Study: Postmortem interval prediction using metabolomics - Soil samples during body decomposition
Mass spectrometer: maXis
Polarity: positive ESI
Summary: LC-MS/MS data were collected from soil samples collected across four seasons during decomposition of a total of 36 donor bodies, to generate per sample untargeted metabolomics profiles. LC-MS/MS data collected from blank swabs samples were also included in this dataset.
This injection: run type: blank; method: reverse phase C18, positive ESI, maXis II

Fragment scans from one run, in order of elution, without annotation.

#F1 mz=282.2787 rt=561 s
> (137.1225 100)
> (162.1198 82)
> (179.1458 53)
> (224.9774 21)
> (235.1300 70)
> (247.0921 64)
> (247.2321 37)
> (254.0415 46)
> (255.1829 20)
> (263.2404 71)
> (265.1468 59)
> (265.2184 57)
> (265.2464 67)

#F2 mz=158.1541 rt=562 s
> (141.0972 13)
> (158.1538 100)

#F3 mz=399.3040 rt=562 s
> (84.0402 10)
> (159.0191 13)
> (163.0745 4)
> (187.0536 3)
> (199.0751 6)
> (240.1719 8)
> (276.0980 4)
> (327.1119 3)
> (337.0938 9)
> (343.1536 10)
> (354.9419 14)
> (397.2758 10)
> (397.3144 9)
> (399.3062 100)

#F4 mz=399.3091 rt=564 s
> (82.9422 9)
> (267.1903 9)
> (269.1218 6)
> (300.1617 5)
> (325.2101 8)
> (340.8914 10)
> (356.1542 6)
> (397.1617 8)
> (397.2937 19)
> (399.3111 100)

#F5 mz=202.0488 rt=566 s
> (87.0295 16)
> (133.0705 8)
> (202.0502 100)

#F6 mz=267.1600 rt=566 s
> (168.0047 19)
> (178.1326 25)
> (225.9862 17)
> (234.2328 30)
> (267.1626 100)

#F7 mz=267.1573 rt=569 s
> (162.0503 58)
> (183.0805 31)
> (232.9973 47)
> (233.0508 73)
> (233.0649 100)
> (249.2168 93)
> (251.1556 76)

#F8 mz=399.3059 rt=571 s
> (199.0363 7)
> (199.0652 9)
> (233.0618 4)
> (240.1192 10)
> (309.1675 7)
> (338.1075 4)
> (339.1232 7)
> (341.1883 7)
> (381.3563 6)
> (399.3063 100)

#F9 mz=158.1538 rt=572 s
> (141.0761 12)
> (158.1536 100)

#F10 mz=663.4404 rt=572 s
> (327.0817 45)
> (337.1112 13)
> (349.2479 14)
> (383.1346 51)
> (384.1421 29)
> (439.1015 13)
> (439.2030 48)
> (440.1944 18)
> (441.2136 14)
> (495.2209 44)
> (495.2699 100)
> (496.2451 37)
> (496.2837 23)
> (551.2307 13)
> (551.3315 85)
> (552.3003 20)
> (553.3237 21)
> (607.3846 59)

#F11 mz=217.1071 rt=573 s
> (141.0710 17)
> (163.1166 12)
> (173.1066 12)
> (217.1041 100)

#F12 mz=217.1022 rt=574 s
> (189.0751 100)
